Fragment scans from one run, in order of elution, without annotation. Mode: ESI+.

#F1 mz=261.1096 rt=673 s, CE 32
mz,intensity
84.960,42
116.986,16
135.014,47
153.024,34
168.923,15
169.926,18
173.051,17
186.929,23
201.044,36
203.105,184
204.941,18
205.076,33
214.961,44
215.033,16
220.882,25
232.973,19
247.048,43
261.113,999

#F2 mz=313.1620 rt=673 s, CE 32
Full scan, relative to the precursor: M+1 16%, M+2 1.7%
mz,intensity
91.054,18
149.023,12
185.116,11
281.052,16
283.029,8
299.062,67
313.162,999

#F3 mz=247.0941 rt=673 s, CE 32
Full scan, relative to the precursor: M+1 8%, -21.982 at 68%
mz,intensity
50.978,40
55.033,50
79.026,46
84.960,326
90.037,55
158.928,163
168.924,58
169.054,52
171.008,78
176.940,54
182.939,67
183.912,172
184.911,260
186.924,112
187.064,403
189.016,112
200.947,124
201.016,109
202.924,77
203.032,70
204.933,100
205.075,999
205.118,77
214.918,86
214.961,52
217.952,61
218.953,131
219.027,264
223.085,212
229.084,73
232.927,287
233.043,154
233.077,67

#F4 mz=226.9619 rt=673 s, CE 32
mz,intensity
84.960,979
90.977,205
96.996,51
99.081,56
100.037,60
106.964,74
134.960,203
148.956,59
152.970,64
158.964,72
159.013,85
180.964,150
182.992,82
195.100,703
199.064,102
203.164,54
209.115,392
209.155,999
212.947,722
212.999,143

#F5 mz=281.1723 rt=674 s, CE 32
mz,intensity
55.935,217
84.960,383
147.141,219
180.892,495
208.882,509
217.120,329
226.888,382
235.059,511
240.864,241
248.972,388
249.148,999
252.884,318
266.929,443
267.073,317

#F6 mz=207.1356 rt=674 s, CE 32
mz,intensity
72.938,94
80.948,127
84.930,155
84.960,768
90.948,144
98.975,96
99.081,403
100.991,208
102.949,118
103.949,117
104.963,95
116.985,153
127.957,151
128.956,415
128.987,168
131.949,111
133.102,194
145.964,231
146.968,904
146.997,514
147.118,131
160.948,250
163.975,110
164.978,303
165.007,215
173.049,106
174.992,287
175.028,151
177.957,107
178.958,935
179.957,130
191.974,136
192.970,999
193.001,185
193.975,111
207.138,918

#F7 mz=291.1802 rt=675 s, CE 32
mz,intensity
51.940,110
72.938,122
83.949,91
84.960,117
114.948,135
149.097,228
163.134,122
173.081,179
190.872,146
202.872,274
206.867,169
208.885,356
218.868,999
219.873,183
220.884,474
259.118,124
261.889,201
276.945,223
277.921,146

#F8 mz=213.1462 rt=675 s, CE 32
mz,intensity
84.960,13
88.076,25
106.980,11
128.955,8
134.976,17
136.991,10
141.001,6
146.812,5
146.967,10
155.002,7
159.014,9
160.982,6
164.998,8
168.974,20
178.995,6
180.979,10
181.054,7
181.118,6
182.990,11
183.912,47
184.972,6
198.987,53
199.065,19
199.943,7
201.923,15
213.147,999

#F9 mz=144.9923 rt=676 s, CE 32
mz,intensity
56.965,19
58.066,16
71.049,17
84.960,999
86.942,21
88.075,36
98.986,95
99.044,70
100.958,41
102.970,93
113.018,10
116.999,50
117.040,16
117.070,14
127.039,20
135.009,19
143.118,25

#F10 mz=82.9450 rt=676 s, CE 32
mz,intensity
55.055,999
56.050,299
82.944,93

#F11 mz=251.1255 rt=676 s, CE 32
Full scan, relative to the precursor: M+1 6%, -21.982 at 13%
mz,intensity
60.089,25
84.959,41
98.984,39
99.080,26
161.010,73
173.010,87
177.178,30
188.970,137
192.962,34
204.963,28
205.009,27
206.980,222
218.977,89
219.017,30
236.993,135
251.123,999

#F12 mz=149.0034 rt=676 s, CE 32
mz,intensity
60.964,52
84.960,999

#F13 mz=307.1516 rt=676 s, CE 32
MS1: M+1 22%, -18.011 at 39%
mz,intensity
80.947,697
84.960,999
90.040,492
120.159,462
218.875,586
222.884,908
248.725,658
275.121,729
292.919,726

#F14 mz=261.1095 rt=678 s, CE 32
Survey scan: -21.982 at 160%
mz,intensity
84.960,692
97.101,472
135.013,999
153.024,654
168.924,412
169.925,317
186.930,351
201.044,654
203.106,501
204.942,383
214.962,625
218.867,350
220.883,415
232.973,556
247.053,416

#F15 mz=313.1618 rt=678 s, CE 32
mz,intensity
91.055,385
149.023,238
171.119,37
218.872,44
239.130,40
242.214,39
248.994,36
265.023,62
281.048,248
283.030,152
295.207,91
296.956,91
297.048,73
299.062,999
302.777,55
313.158,151

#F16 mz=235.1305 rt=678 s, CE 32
mz,intensity
56.965,74
84.961,183
100.993,67
134.868,74
140.897,95
163.031,149
179.110,100
188.975,71
189.047,217
193.004,76
202.897,79
203.057,107
206.930,133
207.056,224
220.908,144
221.033,126
235.131,999

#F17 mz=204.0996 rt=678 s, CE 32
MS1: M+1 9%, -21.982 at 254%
mz,intensity
84.044,138
84.960,448
119.952,134
125.961,339
126.054,283
134.060,202
143.973,473
156.959,156
157.951,188
158.118,242
161.982,304
172.985,265
175.962,650
187.977,266
189.976,754
190.996,999
204.100,276

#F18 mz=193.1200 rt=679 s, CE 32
mz,intensity
56.943,62
56.965,89
72.937,220
74.953,36
84.930,33
84.960,999
86.953,36
88.968,23
90.948,135
102.948,51
102.970,62
103.940,44
104.964,94
105.958,23
107.950,32
115.007,132
116.963,176
118.943,50
128.923,25
128.957,94
132.958,368
133.017,313
133.102,53
134.975,34
145.966,57
146.968,210
147.015,22
147.966,76
150.969,109
151.028,66
160.953,165
161.012,923
164.980,133
165.977,31
178.965,145
179.023,372

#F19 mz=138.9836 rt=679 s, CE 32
mz,intensity
56.471,857
59.155,966
75.993,965
79.916,999
88.073,851

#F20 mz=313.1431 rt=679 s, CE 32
mz,intensity
84.959,33
91.054,341
149.024,178
220.879,51
266.872,37
267.000,45
281.049,180
283.031,110
296.955,61
297.042,35
299.062,999
311.200,34

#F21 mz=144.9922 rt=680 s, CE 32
mz,intensity
56.965,18
58.066,14
71.049,20
71.952,20
84.960,999
85.029,11
86.942,19
88.075,28
98.987,76
99.044,72
100.958,40
101.108,12
102.970,102
116.998,46
117.040,13
117.070,20
127.038,26
135.009,13
143.119,23

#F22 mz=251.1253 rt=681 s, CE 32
mz,intensity
80.948,202
84.960,179
98.985,154
99.081,115
116.983,106
129.122,100
149.026,86
158.992,102
161.011,260
173.011,411
174.955,119
188.969,485
206.981,999
218.980,408
219.019,172
219.057,131
223.076,154
233.119,130
236.991,496

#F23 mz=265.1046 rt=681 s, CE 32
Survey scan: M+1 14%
mz,intensity
84.959,49
127.074,13
146.973,23
176.898,14
190.984,20
194.908,17
202.982,54
208.883,19
220.996,69
227.951,18
232.994,32
237.904,26
251.005,41
265.101,999

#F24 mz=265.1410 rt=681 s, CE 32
mz,intensity
57.069,212
72.936,322
84.959,679
96.937,199
98.975,199
117.835,185
132.956,198
176.896,275
202.983,559
206.867,229
208.880,245
220.948,240
220.995,999
224.919,233
227.953,250
232.994,534
236.952,289
237.904,569
250.769,207
251.003,604

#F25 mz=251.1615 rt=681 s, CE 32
mz,intensity
84.960,236
98.984,186
116.984,123
139.075,111
161.010,381
173.012,436
188.970,600
191.022,187
191.058,176
192.964,133
206.980,999
218.031,121
218.980,519
236.991,696

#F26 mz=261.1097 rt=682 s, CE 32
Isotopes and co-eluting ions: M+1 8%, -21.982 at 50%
mz,intensity
84.960,713
133.017,289
135.013,999
153.024,568
169.926,304
173.049,364
201.045,622
204.940,313
214.962,653
232.971,370
235.777,198
247.052,572

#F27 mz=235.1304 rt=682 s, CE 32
mz,intensity
57.070,77
84.960,260
98.976,74
145.017,90
152.949,69
163.031,127
175.152,82
179.108,89
188.971,127
189.044,179
193.122,115
202.898,75
202.986,84
203.055,89
206.929,152
207.055,241
235.131,999

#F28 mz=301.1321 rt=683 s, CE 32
mz,intensity
84.959,49
173.047,53
175.044,82
193.054,48
198.850,21
199.062,62
201.080,47
217.074,34
219.089,37
253.861,31
254.846,35
272.851,38
287.860,47
301.132,999

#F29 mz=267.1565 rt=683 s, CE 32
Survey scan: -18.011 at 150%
mz,intensity
84.960,999
106.001,496
106.965,485
222.887,561

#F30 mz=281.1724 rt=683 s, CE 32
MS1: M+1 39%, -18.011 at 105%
mz,intensity
53.049,495
74.966,436
84.960,884
165.091,727
180.889,621
226.892,709
249.150,999
253.886,706
266.930,502

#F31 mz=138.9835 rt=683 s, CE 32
mz,intensity
89.597,999

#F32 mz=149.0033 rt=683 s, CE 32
mz,intensity
84.960,999
100.949,67
121.028,181

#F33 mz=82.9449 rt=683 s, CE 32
mz,intensity
55.055,999
56.050,240

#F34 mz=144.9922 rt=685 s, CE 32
mz,intensity
56.965,15
70.065,14
71.049,21
71.952,23
84.960,999
86.942,15
88.075,18
98.987,82
99.044,79
100.958,33
102.970,100
113.017,13
116.997,38
117.039,14
117.070,25
127.039,22
131.952,12
135.008,17
143.118,32
144.994,11

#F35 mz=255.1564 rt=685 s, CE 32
mz,intensity
80.948,311
84.960,999
139.073,734
195.001,180
196.921,430
198.929,168
209.015,161
211.029,226
212.944,162
213.011,313
214.929,204
222.995,269
223.064,247
223.132,555
225.044,362
227.024,455
237.147,267
240.941,911
241.038,475
241.955,302

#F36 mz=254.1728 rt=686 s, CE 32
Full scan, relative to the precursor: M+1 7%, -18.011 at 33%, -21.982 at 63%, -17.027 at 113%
mz,intensity
80.948,167
81.019,292
84.960,527
94.026,242
164.105,166
207.157,168
222.147,999
225.232,161
239.942,243
240.941,634

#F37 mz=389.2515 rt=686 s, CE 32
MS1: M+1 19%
mz,intensity
57.339,18
88.978,22
140.264,21
389.253,999

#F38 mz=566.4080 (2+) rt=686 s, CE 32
mz,intensity
80.948,577
105.877,481
145.355,495
213.506,427
419.852,763
444.737,516
467.912,999
687.700,514

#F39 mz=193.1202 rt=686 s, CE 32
mz,intensity
56.943,63
56.965,99
72.937,214
74.953,36
84.960,999
86.953,23
88.968,27
90.948,157
102.948,52
102.970,83
103.940,32
104.963,68
115.007,131
116.962,190
118.942,66
128.924,23
128.957,101
132.958,372
133.017,293
133.102,96
134.974,47
145.965,45
146.933,24
146.968,214
147.117,30
147.965,72
150.969,101
151.028,87
160.952,165
161.012,910
163.977,23
164.979,123
175.113,52
178.965,147
179.023,363
193.124,150

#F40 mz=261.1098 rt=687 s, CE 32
mz,intensity
80.949,159
84.959,522
133.017,220
135.013,999
153.022,525
186.929,195
187.933,177
201.044,426
204.940,199
214.960,494
220.881,313
232.971,197
247.049,358

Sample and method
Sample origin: Homo sapiens
Acquired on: Thermo Q Exactive HF-X Orbitrap
Preparation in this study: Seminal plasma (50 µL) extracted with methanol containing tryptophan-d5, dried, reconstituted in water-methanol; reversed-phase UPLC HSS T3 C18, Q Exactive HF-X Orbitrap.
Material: NIST SRM 1950 blood plasma
Run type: standard
This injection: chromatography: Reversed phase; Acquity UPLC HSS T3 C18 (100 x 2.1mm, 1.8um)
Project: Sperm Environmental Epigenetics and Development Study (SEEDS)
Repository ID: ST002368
